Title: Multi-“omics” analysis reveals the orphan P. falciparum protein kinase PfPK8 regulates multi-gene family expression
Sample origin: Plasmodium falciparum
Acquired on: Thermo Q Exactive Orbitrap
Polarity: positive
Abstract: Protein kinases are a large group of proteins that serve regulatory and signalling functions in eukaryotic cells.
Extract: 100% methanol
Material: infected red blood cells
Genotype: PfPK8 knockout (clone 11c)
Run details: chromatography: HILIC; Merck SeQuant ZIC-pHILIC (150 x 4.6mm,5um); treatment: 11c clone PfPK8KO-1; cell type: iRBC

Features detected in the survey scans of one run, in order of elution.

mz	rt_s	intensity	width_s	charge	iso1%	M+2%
1178.731	1573	2.6e5	8	-	-	-
686.331	1573	2.5e5	10	2	62	-
381.878	1573	2.3e5	13	-	-	-
1041.766	1573	1.9e5	9	-	-	-
560.358	1573	1.9e5	11	2	34	-
477.846	1573	1.7e5	16	-	-	-
832.313	1573	1.7e5	13	-	-	-
414.363	1573	1.7e5	8	-	-	-
1200.712	1573	1.7e5	16	-	-	-
896.285	1573	1.6e5	8	-	-	-
1083.757	1573	1.6e5	10	-	-	-
645.811	1573	1.5e5	12	-	-	-
1001.747	1573	1.5e5	10	-	-	-
643.838	1574	1.1e6	14	1	14	-
747.830	1574	1.1e6	11	1	19	-
506.874	1574	1.0e6	15	1	11	-
1052.759	1574	9.5e5	15	1	20	-
906.777	1574	8.4e5	12	1	20	-
789.821	1574	7.6e5	14	1	25	-
539.847	1574	5.4e5	13	-	-	-
1220.724	1574	4.8e5	12	-	-	-
623.828	1574	4.3e5	12	-	-	-
1021.760	1574	3.9e5	11	-	-	-
706.340	1574	3.1e5	12	2	61	-
707.810	1574	2.9e5	12	-	-	-
622.358	1574	2.8e5	15	-	-	-
1094.750	1574	2.7e5	12	-	-	-
591.358	1574	2.6e5	15	2	59	-
561.830	1574	2.5e5	7	-	-	-
664.350	1574	2.4e5	15	2	94	-
812.304	1574	2.4e5	8	2	57	-
790.322	1574	2.2e5	7	2	88	-
284.222	1574	2.2e5	772	-	-	-
644.340	1574	1.9e5	12	2	81	-
969.278	1574	1.9e5	8	2	115	-
959.756	1574	1.8e5	10	-	-	-
833.785	1574	1.8e5	14	-	-	-
938.277	1574	1.6e5	10	-	-	-
1231.711	1574	1.6e5	9	-	-	-
687.802	1574	1.4e5	8	-	-	-
655.331	1574	1.4e5	9	-	-	-
1064.250	1574	1.4e5	10	-	-	-
823.295	1574	1.4e5	6	-	-	-
874.304	1574	1.3e5	13	2	54	-
758.821	1575	1.5e6	12	1	14	-
612.835	1575	6.6e5	14	-	-	-
636.792	1575	6.0e5	15	-	-	-
937.777	1575	5.8e5	12	-	-	-
528.855	1575	5.6e5	14	-	-	-
581.838	1575	5.6e5	15	-	-	-
760.793	1575	5.1e5	12	-	-	-
990.758	1575	4.6e5	15	1	14	-
382.875	1575	2.9e5	16	-	-	-
1158.721	1575	2.9e5	15	-	-	-
519.837	1575	2.6e5	15	-	-	-
550.836	1575	2.6e5	13	-	-	-
885.294	1575	2.4e5	10	2	159	-
791.793	1575	2.4e5	8	-	-	-
804.758	1575	2.3e5	11	-	-	-
1189.723	1575	2.2e5	8	-	-	-
409.231	1575	2.2e5	21	-	-	-
487.366	1575	2.1e5	10	-	-	-
507.375	1575	2.0e5	4	-	-	-
466.887	1575	1.8e5	15	-	-	-
538.376	1575	1.6e5	11	2	77	-
917.764	1575	1.6e5	13	-	-	-
1242.704	1575	1.4e5	17	-	-	-
559.856	1576	9.8e5	16	1	7	-
614.811	1576	7.7e5	15	1	16	-
831.813	1576	6.1e5	12	1	20	-
696.816	1576	5.4e5	12	-	-	-
106.972	1576	4.2e5	22	-	-	-
979.767	1576	4.0e5	14	-	-	-
844.775	1576	4.0e5	9	-	-	-
720.774	1576	3.6e5	12	-	-	-
759.323	1576	3.3e5	13	-	-	-
948.768	1576	3.3e5	11	-	-	-
1105.739	1576	3.2e5	8	-	-	-
633.349	1576	3.1e5	12	-	-	-
298.922	1576	2.7e5	16	-	-	-
843.305	1576	2.7e5	13	-	-	-
314.903	1576	2.4e5	16	-	-	-
823.796	1576	2.3e5	7	-	-	-
602.349	1576	2.3e5	14	2	71	-
425.868	1576	1.8e5	13	-	-	-
854.296	1576	1.8e5	10	2	102	-
634.815	1576	1.8e5	9	-	-	-
1116.733	1576	1.7e5	8	-	-	-
728.822	1576	1.7e5	8	-	-	-
1012.740	1576	1.6e5	7	-	-	-
729.793	1576	1.4e5	8	-	-	-
866.751	1576	1.4e5	4	-	-	-
739.313	1576	1.4e5	12	2	145	-
826.740	1576	1.3e5	7	-	-	-
208.938	1577	8.9e5	17	-	-	-
398.885	1577	3.7e5	16	-	-	-
864.784	1577	3.2e5	15	-	-	-
749.802	1577	2.5e5	16	-	-	-
928.757	1577	2.4e5	15	-	-	-
360.876	1577	2.2e5	4	-	-	-
802.817	1577	1.8e5	5	-	-	-
98.310	1577	1.3e5	12	-	-	-
128.945	1580	8.1e5	5	-	-	-
128.968	1581	3.9e5	6	-	-	-
274.878	1581	1.3e5	6	-	-	-
217.068	1590	1.7e5	21	-	-	-
184.920	1599	2.6e5	7	-	-	-
250.892	1599	2.2e5	7	-	-	-
144.927	1600	7.0e5	8	-	-	-
266.866	1600	2.1e5	5	-	-	-
200.894	1601	2.5e5	6	-	-	-
282.840	1602	2.3e5	6	-	-	-
162.900	1602	1.4e5	29	-	-	-
160.901	1603	9.6e5	29	-	-	-
216.868	1604	3.4e5	26	-	-	-
260.858	1604	1.7e5	24	-	-	-
622.727	1605	1.7e5	21	-	-	-
360.814	1611	1.6e5	40	-	-	-
298.814	1613	3.0e5	27	-	-	-
578.699	1614	2.6e5	15	1	14	19
452.699	1615	4.1e5	12	1	6	49
372.752	1615	2.3e5	14	-	-	-
140.918	1615	1.6e5	22	-	-	-
814.569	1615	1.3e5	15	1	25	72
438.788	1616	9.5e5	14	1	4	40
538.745	1616	7.1e5	13	1	7	42
676.657	1616	5.9e5	14	1	20	56
838.614	1616	2.6e5	14	-	-	-
876.570	1616	2.2e5	17	1	41	85
614.656	1616	1.8e5	15	-	-	-
642.698	1616	1.4e5	14	-	-	-
338.832	1617	1.3e6	15	1	3	32
96.928	1617	1.0e6	19	-	-	-
638.701	1617	1.0e6	14	1	12	54
476.744	1617	9.2e5	15	1	9	47
250.051	1617	7.7e5	28	1	7	-
370.754	1617	5.6e5	13	-	-	-
234.840	1617	5.5e5	15	-	-	-
414.743	1617	5.0e5	14	1	4	41
576.700	1617	4.9e5	14	1	26	-
738.658	1617	4.3e5	15	1	14	68
238.876	1617	3.2e5	15	-	-	-
776.613	1617	3.0e5	16	-	-	-
180.871	1617	2.9e5	16	-	-	-
778.611	1617	2.1e5	18	-	-	-
840.612	1617	1.9e5	14	1	17	38
221.042	1617	1.7e5	85	-	-	-
425.204	1617	1.2e5	20	-	-	-
138.919	1618	9.8e5	23	-	-	-
514.700	1618	2.0e5	15	-	-	-
176.859	1620	2.5e5	19	-	-	-
144.927	1662	3.1e5	34	-	-	-
128.953	1662	1.3e5	27	-	-	-
123.040	1664	1.3e5	38	-	-	-
166.050	1667	2.2e5	45	1	10	-
223.097	1669	7.8e5	12	1	13	-
239.128	1672	9.7e5	10	1	15	-
161.096	1672	8.1e5	17	1	12	-
183.065	1672	8.1e5	10	1	8	-
165.055	1672	7.1e5	10	1	9	-
294.206	1672	5.7e5	11	1	20	-
312.217	1672	5.7e5	10	1	19	-
221.117	1672	5.3e5	10	1	12	-
333.146	1672	4.7e5	10	1	19	9
203.107	1672	3.8e5	10	1	12	-
244.191	1672	1.7e5	8	-	-	-
238.144	1672	1.6e5	10	-	-	-
256.154	1672	1.5e5	8	-	-	-
172.116	1672	1.3e5	12	-	-	-
209.069	1672	1.3e5	17	-	-	-
277.180	1673	4.6e5	11	1	21	-
340.247	1673	3.5e5	7	1	29	-
212.112	1673	3.1e5	18	-	-	-
104.071	1673	3.0e5	17	-	-	-
123.055	1673	2.3e5	122	-	-	-
415.245	1673	1.6e5	12	1	29	-
295.190	1673	1.4e5	11	1	20	-
459.272	1673	1.4e5	14	1	21	-
269.194	1673	1.3e5	106	2	23	-
123.044	1673	1.3e5	11	-	-	-
171.113	1674	4.3e5	30	-	-	-
334.751	1674	2.6e5	20	2	38	-
243.195	1674	2.1e5	12	1	15	-
233.042	1674	1.6e5	88	-	-	-
239.139	1674	1.6e5	69	1	21	-
251.164	1676	3.6e5	273	1	16	-
205.068	1677	1.5e5	14	-	-	-
183.086	1677	1.4e5	16	-	-	-
224.128	1678	1.5e5	26	-	-	-
179.107	1680	5.0e5	477	-	-	-
151.096	1680	2.3e5	23	-	-	-
167.034	1681	1.4e5	13	-	-	-
469.838	1682	2.0e5	11	-	-	-
351.586	1682	1.3e5	10	3	52	-
426.640	1683	3.4e5	16	-	-	-
447.836	1685	4.0e5	16	2	54	-
525.881	1685	3.9e5	16	-	-	-
413.791	1685	2.3e5	18	-	-	-
526.374	1686	9.8e5	21	2	56	-
461.832	1686	2.5e5	11	-	-	-
